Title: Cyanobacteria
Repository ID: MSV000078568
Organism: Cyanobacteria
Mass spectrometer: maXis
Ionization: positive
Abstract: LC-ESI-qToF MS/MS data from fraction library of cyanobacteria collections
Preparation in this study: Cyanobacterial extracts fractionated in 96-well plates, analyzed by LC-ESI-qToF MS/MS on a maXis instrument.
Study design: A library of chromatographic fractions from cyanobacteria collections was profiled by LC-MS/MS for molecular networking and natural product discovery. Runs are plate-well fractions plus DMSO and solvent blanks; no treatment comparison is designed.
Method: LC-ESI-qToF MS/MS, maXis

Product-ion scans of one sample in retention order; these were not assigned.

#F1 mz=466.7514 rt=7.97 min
288.916:100 422.259:94 228.107:90 168.099:78 325.241:74 382.836:71 185.126:67 226.954:64 332.947:64 139.046:63 189.097:63 262.921:63 220.933:61 331.129:60

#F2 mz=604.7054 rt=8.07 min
460.305:100 572.388:82 428.276:61 429.282:52 306.195:40 336.920:35 573.400:33 226.954:31 486.862:31 429.355:30 407.155:29 330.913:29 198.040:28 532.366:28

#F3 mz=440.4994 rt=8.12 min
404.311:100 405.314:42 258.163:10 437.794:9 220.932:9 205.983:9 323.677:9 156.102:8 379.205:8 338.993:8 378.203:8 438.268:8 140.072:7 219.211:7

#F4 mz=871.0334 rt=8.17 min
616.393:100 617.395:34 376.209:29 503.303:22 226.948:15 618.386:14 634.401:11 420.883:9 718.262:9 262.139:8 596.812:8 825.657:8 107.968:8 457.856:8

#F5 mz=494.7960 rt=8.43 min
288.920:100 133.083:54 362.927:50 226.950:49 356.912:47 492.547:39 273.140:35 157.077:33 460.307:32 198.941:30 240.168:30 428.830:29 418.835:28 491.305:28

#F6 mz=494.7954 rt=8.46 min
226.950:100 288.920:52 280.074:43 470.024:40 478.965:38 166.086:38 171.059:35 107.971:34 409.800:34 487.349:33 220.933:32 452.228:32 430.786:32 413.269:31

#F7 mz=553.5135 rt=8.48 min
419.181:100 550.252:89 356.130:64 551.365:61 522.278:58 468.817:57 274.986:56 393.895:56 270.275:52 551.230:52 309.279:51 509.520:51 464.519:50 149.131:49

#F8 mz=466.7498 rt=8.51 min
214.913:100 421.051:98 338.671:96 307.867:89 445.778:89 351.859:82 423.357:82 312.165:80 165.157:78 463.400:78 269.030:76 356.908:76 463.764:73 162.100:71

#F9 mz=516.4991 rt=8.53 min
480.284:100 398.281:54 482.278:36 481.289:36 400.275:23 399.284:20 362.308:13 483.286:11 363.307:10 475.241:9 239.097:8 226.946:8 516.505:8 401.279:7

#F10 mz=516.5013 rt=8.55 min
480.286:100 398.280:49 482.282:21 400.275:21 481.286:19 362.303:17 399.284:11 401.280:7 190.087:6 287.158:5 469.158:5 209.029:5 349.325:5 466.769:4

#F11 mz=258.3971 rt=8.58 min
256.260:100 256.300:78 195.071:51 197.969:49 215.144:47 161.134:46 215.004:46 156.976:45 216.017:44 101.002:43 152.096:43 165.162:42 119.083:41 219.102:41

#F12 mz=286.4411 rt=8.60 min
220.933:100 284.331:81 225.077:45 198.875:41 210.200:36 269.145:31 221.183:30 249.117:28 284.295:28 199.867:27 268.302:27 260.985:24 267.148:24

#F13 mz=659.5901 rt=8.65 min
288.922:100 158.962:59 657.375:57 319.892:45 331.175:42 318.779:41 471.325:40 656.359:40 219.096:38 596.063:38 302.228:37 243.006:36 467.807:36 551.409:36

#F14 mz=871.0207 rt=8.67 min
616.392:100 617.394:28 262.140:14 503.309:13 376.207:11 618.404:8 635.398:5 619.396:4 634.404:4 158.959:4 295.233:3 489.295:3 868.603:3 868.034:3

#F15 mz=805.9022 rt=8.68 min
226.950:100 305.906:75 525.290:63 634.883:62 652.882:62 158.963:60 789.550:60 461.789:59 90.974:58 621.855:58 408.056:56 469.802:56 481.125:56 802.482:56

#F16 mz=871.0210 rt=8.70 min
616.394:100 617.395:38 376.210:11 503.308:9 634.410:8 618.397:8 262.138:8 377.216:5 288.921:4 224.163:4 505.314:4 490.299:4 430.904:3 619.409:3

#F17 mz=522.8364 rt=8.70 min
520.580:100 387.270:81 368.096:73 245.042:70 464.537:67 350.883:64 482.287:63 519.329:62 162.932:60 491.198:60 388.847:55 416.130:55 456.357:53 448.300:52

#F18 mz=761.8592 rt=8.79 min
226.953:100 560.882:79 493.867:61 362.922:50 671.509:48 624.175:43 677.302:43 554.311:40 288.923:39 558.869:39 622.858:39 554.901:37 554.245:36 400.269:35

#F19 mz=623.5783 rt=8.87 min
531.235:100 605.271:94 551.267:87 515.240:69 559.242:65 550.257:59 476.210:50 288.920:48 460.209:41 422.880:39 486.233:39 552.268:37 226.952:37 448.191:36

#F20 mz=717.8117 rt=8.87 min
226.953:100 362.931:56 143.082:43 288.936:39 184.885:38 544.860:36 158.971:35 715.588:34 559.372:32 151.073:31 239.143:31 714.817:31 337.865:31 458.840:31

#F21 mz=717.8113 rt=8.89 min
226.954:100 288.925:84 430.906:63 224.089:56 633.000:51 301.213:48 378.988:42 564.807:39

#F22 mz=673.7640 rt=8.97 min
588.631:100 578.867:98 158.961:96 185.151:96 350.784:96 640.532:94 466.523:89 515.334:85 220.939:79 184.888:77 671.319:77 301.203:74 414.871:74 642.956:74

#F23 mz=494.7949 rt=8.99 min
226.948:100 288.920:34 357.705:25 492.546:24 437.419:23 242.284:22 492.230:22 240.264:21 356.847:21 129.978:19 188.996:19 206.062:19 435.001:19 221.147:19

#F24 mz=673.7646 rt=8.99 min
204.125:100 625.101:96 662.354:94 151.032:91 358.190:89 669.795:89 669.965:83 489.381:81 495.762:81 548.905:81 559.148:81 576.286:81 601.367:81 252.870:79

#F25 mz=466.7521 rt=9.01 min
242.282:100 463.219:100 398.798:96 189.147:93 166.086:89 134.019:85 183.099:85 450.410:84 140.066:82 394.107:82 219.092:80 235.129:80 124.049:78 464.273:76

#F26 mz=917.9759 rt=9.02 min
591.257:100 226.951:99 592.266:77 677.962:66 343.882:55 609.263:55 607.279:53 480.215:52 900.426:51 553.248:49 789.988:49 871.872:49 835.492:47 450.220:46

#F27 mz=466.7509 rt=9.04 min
262.919:100 353.288:59 388.949:59 295.190:58 357.211:57 464.273:55 260.906:53 204.952:52 198.206:51 270.316:51 464.740:51 268.794:44 442.159:43 351.149:42

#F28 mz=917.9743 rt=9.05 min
288.919:100 362.937:58 226.948:56 789.993:46 535.284:39 662.475:39 765.819:39 658.267:37 559.476:34 523.605:33 592.249:32 644.253:32 132.983:31 553.256:31

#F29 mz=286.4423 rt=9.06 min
284.294:100 140.958:6 262.841:6 132.101:5 153.078:5 220.934:5 158.116:5 209.936:5 268.298:5 230.928:5 97.063:4 201.879:4 216.815:4 176.818:4

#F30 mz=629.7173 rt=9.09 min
414.697:100 426.900:98 350.896:96 220.934:95 237.074:95 156.985:93 347.182:89 627.491:89 379.155:88 425.779:84 492.888:82 627.346:82 236.241:79 626.908:79

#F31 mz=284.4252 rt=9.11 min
268.304:100 246.853:82 195.193:75 227.125:71 203.105:69 270.065:69 178.072:68 200.851:68 174.908:66 193.830:66 250.162:66 260.900:65 265.172:65 217.126:63

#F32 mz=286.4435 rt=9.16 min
284.293:100 268.297:41 158.963:33 269.303:30 198.217:28 219.890:24 214.142:23 220.933:23 268.327:22 216.917:20 249.184:20 144.970:19 238.939:18 187.081:17

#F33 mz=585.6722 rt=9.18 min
474.778:100 177.117:92 519.155:92 245.114:89 519.413:85 188.105:83 475.793:83 565.381:83 345.033:79 382.842:79 416.897:77 583.883:75 226.950:74 583.032:74

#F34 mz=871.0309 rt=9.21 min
616.394:100 617.396:40 262.141:12 376.209:11 618.400:9 489.295:9 226.946:7 503.311:6 490.295:6 635.410:4 288.920:4 377.230:4 619.408:4 634.404:3

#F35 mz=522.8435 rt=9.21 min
270.305:100 320.873:89 307.920:77 460.177:76 496.477:76 94.123:73 162.905:70 262.921:70 390.094:70 485.218:70 230.897:68 478.257:68 321.870:67 476.755:67

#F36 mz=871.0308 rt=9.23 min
616.393:100 617.396:38 376.208:16 489.292:13 618.394:11 262.141:9 503.305:6 226.950:5 634.400:5 210.144:5 263.146:4 377.217:4 490.300:4 635.393:4

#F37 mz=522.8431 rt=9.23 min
270.315:100 320.875:58 270.123:34 328.198:34 164.918:33 321.692:31 480.503:31 95.085:30 264.896:30 456.276:30 520.303:30 423.698:29 508.381:29 520.593:29

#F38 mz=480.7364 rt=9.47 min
439.306:100 369.198:85 256.260:66 166.088:64 429.218:55 228.227:53 465.179:53 371.166:51 430.914:50 470.899:50 446.321:49 356.201:48 291.228:47 340.361:47

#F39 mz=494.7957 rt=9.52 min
226.950:100 288.926:60 362.931:51 491.651:37 184.900:32 158.964:29 243.287:28 385.232:28 220.939:28 384.307:26 410.825:26 376.124:25 420.483:25 308.125:24

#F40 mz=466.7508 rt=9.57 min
214.245:100 215.257:88 463.785:88 362.360:78 425.225:75 424.376:69 233.220:65 423.274:65 464.257:65 244.120:64 297.269:64 323.881:64 464.506:61 253.881:60

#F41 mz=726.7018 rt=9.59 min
708.353:100 634.315:51 709.358:51 618.320:28 710.362:26 320.866:23 503.237:23 619.325:22 636.336:21 473.232:20 635.313:17 226.953:15 474.232:14 692.425:14

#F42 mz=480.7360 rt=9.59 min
364.332:100 284.290:93 362.004:75 173.941:73 343.131:69 312.341:67 444.355:67 385.231:61 469.231:61 478.543:61 228.224:60 351.676:58 257.267:57 441.294:57

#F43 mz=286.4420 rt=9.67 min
284.302:100 220.928:68 267.264:43 116.108:37 119.896:37 283.955:36 145.046:35 99.115:33 268.296:33 244.882:32 149.063:30 220.984:30 257.010:29 173.011:28

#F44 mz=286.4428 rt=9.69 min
284.333:100 284.293:91 220.934:37 253.183:34 268.295:34 284.107:33 157.005:32 187.072:31 216.921:31 220.877:29

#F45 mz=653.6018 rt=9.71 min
549.292:100 465.218:70 575.261:67 422.242:65 620.414:61 635.285:58 566.285:56 620.898:54 576.263:52 504.250:48 158.964:42 552.272:41 503.240:35 521.289:34

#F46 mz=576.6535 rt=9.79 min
226.950:100 565.396:79 574.411:62 306.897:60 444.858:55 574.541:51 158.963:45 288.920:44 259.328:42 133.086:41 267.176:41 502.506:40 560.395:40 573.919:40

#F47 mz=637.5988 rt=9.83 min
559.266:100 619.290:53 430.912:51 226.952:46 560.271:44 362.926:29 587.267:28 549.280:24 561.267:22 531.239:21 158.963:21 473.234:19 620.288:17 421.235:17

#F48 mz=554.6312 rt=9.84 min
551.632:100 551.365:89 256.274:69 552.852:57 552.913:57 552.398:55 237.154:53 190.049:52 392.810:49 515.312:49 203.943:47 455.495:47 508.556:47 551.819:47

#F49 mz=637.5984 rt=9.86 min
226.951:100 362.922:83 430.911:75 559.270:65 619.288:48 158.962:35 620.291:32 294.938:27 634.157:25 498.898:24 569.320:22 560.272:22 546.248:19 477.216:19

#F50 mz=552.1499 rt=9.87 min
288.924:100 526.283:84 502.953:78 417.738:71 550.428:71 550.609:64 355.369:62 347.806:58 508.552:57 543.883:57 207.129:55 333.143:55 384.217:55 543.377:51

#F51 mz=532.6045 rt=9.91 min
530.523:100 226.950:45 243.940:43 264.927:32 530.310:32 493.837:31 447.772:30 529.799:29 189.103:28 159.124:28 365.108:28 530.839:28 529.884:27 305.101:27

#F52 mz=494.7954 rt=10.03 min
226.951:100 288.922:23 294.937:20 362.926:15 433.330:12 169.131:12 278.246:11 492.549:11 242.293:11 310.838:10 270.313:10 434.134:10 143.967:10 252.880:10

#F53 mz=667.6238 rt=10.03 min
566.291:100 226.950:56 521.289:53 492.218:40 503.244:38 550.287:34 551.264:31 451.222:30 362.930:30 549.288:29 565.281:28 504.242:27 567.300:27 505.248:26

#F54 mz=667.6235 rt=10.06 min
566.295:100 575.271:92 549.281:68 465.236:62 503.252:62 565.283:62 226.950:58 593.283:51 451.204:48 451.278:45 504.239:44 422.246:43 576.272:39 649.304:37

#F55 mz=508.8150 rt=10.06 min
226.951:100 507.298:60 256.261:55 354.371:55 271.316:52 250.869:51 371.903:51 184.889:49 218.034:48 255.300:48 270.311:48 296.289:48 503.006:47 306.180:45

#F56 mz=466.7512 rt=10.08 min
242.285:100 463.780:100 229.094:74 226.956:68 430.885:67 438.490:63 344.186:60 323.176:59 430.912:57 465.167:56 212.226:55 270.317:55 428.918:55 158.956:54

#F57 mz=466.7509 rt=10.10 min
242.284:100 465.241:49 184.887:41 399.368:41 450.242:40 420.723:37 464.651:35 135.054:34 301.003:34 304.000:34 122.096:33 350.821:33 248.777:32 357.761:32

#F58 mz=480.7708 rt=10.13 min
256.261:100 188.215:88 347.283:81 395.068:71 242.283:69 256.299:62 432.891:61 442.298:61 284.285:60 218.910:58 371.160:58 444.804:58 121.096:57 228.263:57

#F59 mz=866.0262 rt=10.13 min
616.395:100 226.950:42 320.859:34 592.809:28 321.876:26 242.931:25 610.930:25 503.308:24 535.221:23 261.125:21 799.879:21 845.561:21 504.309:20 221.114:20

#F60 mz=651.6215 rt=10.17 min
226.948:100 559.267:99 634.305:49 633.303:46 587.267:44 649.398:42 561.276:39 446.909:35 649.462:34 362.924:32 588.263:31 560.274:30 637.299:28 549.307:27

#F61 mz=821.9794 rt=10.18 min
227.957:100 522.598:95 197.119:92 146.109:90 787.547:84 289.178:79 700.823:79 306.894:77 536.797:77 226.950:76 329.229:76 692.829:76 362.928:73 786.057:73

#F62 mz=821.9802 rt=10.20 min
226.950:100 692.378:34 785.530:32 389.292:31 158.965:31 163.003:31 536.584:30 413.260:28 414.786:28 820.135:28 132.980:27 369.887:27 536.663:27 602.739:26

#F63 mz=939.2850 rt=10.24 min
466.532:100 467.535:38 226.951:20 362.924:15 498.907:14 539.288:8 859.842:8 268.126:8 857.760:8 262.142:8 327.080:8 100.110:8 469.291:8 362.197:7

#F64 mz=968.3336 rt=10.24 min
494.564:100 495.568:71 495.298:50 362.921:23 158.966:18 226.950:16 496.301:12 523.351:12 403.405:11 442.859:11 577.480:11 361.232:11 371.158:10 430.909:10

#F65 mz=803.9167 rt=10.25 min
413.264:100 414.266:23 226.949:22 430.918:12 301.139:11 410.468:10 415.279:8 770.851:8 498.903:7 454.317:7 466.528:7 294.941:6 508.586:6 311.291:6

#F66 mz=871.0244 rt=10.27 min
616.392:100 617.396:37 376.206:21 503.309:12 226.952:10 377.207:9 262.139:9 602.375:8 634.402:7 481.559:7 618.406:7 430.909:6 374.273:5 566.879:5

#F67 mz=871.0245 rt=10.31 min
616.392:100 617.396:48 262.140:18 618.396:16 503.307:15 376.206:12 377.241:10 634.404:8 200.953:8 226.951:8 604.384:8 265.961:7 522.596:6 602.378:6

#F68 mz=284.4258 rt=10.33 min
263.127:100 211.228:98 251.856:98 253.314:95 222.140:90 218.087:87 247.164:87 109.103:85 200.207:78 271.339:78 111.114:73 169.196:73 111.070:67 223.173:67

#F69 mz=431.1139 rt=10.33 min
226.949:100 158.960:21 243.949:11 429.319:10 288.918:8 372.237:7 364.926:7 393.374:7 312.134:7 429.080:7 303.834:6 428.239:6

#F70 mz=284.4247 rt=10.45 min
174.862:100 266.102:89 240.241:88 280.832:88 252.268:86 279.014:79 243.893:77 241.111:75 203.995:73 73.023:71 190.879:70 268.333:68 110.093:66 225.152:64

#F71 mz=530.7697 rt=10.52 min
226.950:100 158.962:36 420.780:18 362.927:18 409.199:15 430.926:15 460.956:14 414.771:14 156.989:13 227.970:13 397.237:13 404.920:12 475.916:11 421.412:11

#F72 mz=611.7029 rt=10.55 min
226.951:100 526.451:74 272.190:57 442.866:57 140.112:56 371.062:56 608.944:56 333.251:53 200.952:52 545.391:52 582.397:52 609.136:52 51.064:50 282.315:50

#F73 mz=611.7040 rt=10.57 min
270.980:100 185.134:98 158.965:96 313.266:96 600.914:96 604.533:96 609.482:96 275.150:94 600.445:91 64.074:89 200.944:89 474.308:87 375.915:85 472.153:85

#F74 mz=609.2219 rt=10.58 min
472.903:100 226.947:66 384.789:64 576.725:62 200.948:61 510.553:55 607.489:55 283.309:51 574.348:51 335.816:48 121.103:45 606.391:45 567.483:44 606.889:44

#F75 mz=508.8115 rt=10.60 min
256.259:100 284.294:55 371.162:54 439.146:48 421.241:47 172.170:44 234.890:43 125.128:42 501.261:42 282.321:37 326.356:37 453.786:37 505.372:37 132.986:36

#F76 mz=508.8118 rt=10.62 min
226.946:100 314.792:71 468.381:71 270.309:64 187.112:62 505.323:62 271.317:61 506.801:61 158.153:59 226.013:59 255.289:59 158.960:58 306.894:58 421.098:58

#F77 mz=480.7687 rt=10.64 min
478.282:100 256.267:85 447.081:85 158.965:82 184.896:82 226.214:78 242.288:78 462.394:76 191.135:75 226.951:75 268.158:71 234.065:65 421.214:64

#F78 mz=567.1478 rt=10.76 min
226.950:100 362.924:88 430.915:75 294.940:55 158.962:22 431.916:16 498.893:16 565.440:15 564.656:13 531.027:11 227.191:10 273.953:10 184.893:10 296.936:10

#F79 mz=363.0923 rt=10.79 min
226.950:100 158.962:89 361.149:17 90.975:11 227.953:9 361.235:7 184.887:7 331.781:6 159.120:5 102.931:5 134.067:5 293.207:5 252.873:4 159.970:4

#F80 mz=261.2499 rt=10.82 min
158.990:100 259.141:96 240.044:64

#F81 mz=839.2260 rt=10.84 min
226.950:100 430.912:26 702.856:26 566.887:25 634.874:20 837.558:14 158.963:13 294.933:11 498.901:11 567.897:9 362.925:9 160.968:8 388.875:8 251.167:8

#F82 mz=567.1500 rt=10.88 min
226.949:100 362.925:80 430.909:59 564.508:46 294.934:41 563.502:21 565.507:20 158.963:19 532.342:10 563.586:9 564.609:8 444.094:7 510.563:7 565.467:7

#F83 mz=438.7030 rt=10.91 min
372.168:100 214.253:93 371.163:92 321.867:88 184.180:79 270.784:79 349.868:71 414.993:69 242.293:68 436.417:68 231.085:65 374.258:65 409.326:65 234.891:63

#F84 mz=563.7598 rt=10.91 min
362.923:100 226.952:77 430.921:56 158.964:49 363.927:25 294.940:23 561.398:18 363.901:17 321.337:16 547.462:15 560.389:15 561.244:14 532.376:14 290.240:13

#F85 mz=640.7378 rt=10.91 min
214.151:100 430.906:87 488.664:76 243.181:71 272.194:71 277.107:71 151.136:69 229.027:65 638.454:65 572.757:64 394.874:61 571.354:61 640.735:61 432.978:60

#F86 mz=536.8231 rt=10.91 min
284.295:100 282.313:51 264.269:49 318.795:37 495.160:36 162.936:32 398.822:32 109.108:31 300.899:31 534.349:31 444.370:29 286.298:29 316.801:29 284.334:28

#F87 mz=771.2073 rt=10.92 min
226.950:100 362.928:44 498.898:34 566.896:27 158.963:25 634.873:25 430.917:18 767.507:17 499.904:14 203.031:13 90.990:12 235.133:11 360.911:10 294.937:10

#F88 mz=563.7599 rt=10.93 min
362.926:100 226.950:81 430.915:71 294.938:25 158.962:18 561.390:13 560.569:11 561.356:11 386.877:9 561.550:9 227.954:9 561.499:9 289.691:8 431.915:7

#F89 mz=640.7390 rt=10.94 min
158.965:100 216.926:90 330.247:65 272.190:64 578.294:64 637.985:64 333.952:61 379.922:57 226.949:56 629.453:56 243.942:53 337.953:53 371.163:52 338.231:51

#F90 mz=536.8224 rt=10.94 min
284.293:100 285.300:53 442.721:39 535.286:37 326.353:36 441.323:35 183.977:34 533.333:34 145.131:32 200.949:32 520.610:32 120.153:31 230.967:31 318.796:31

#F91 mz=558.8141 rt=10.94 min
86.966:100 226.957:93 493.271:91 503.988:87 352.893:85 149.809:83 488.871:83 556.588:83 230.931:81 116.053:76 354.903:76 495.386:76 216.922:74 488.765:74
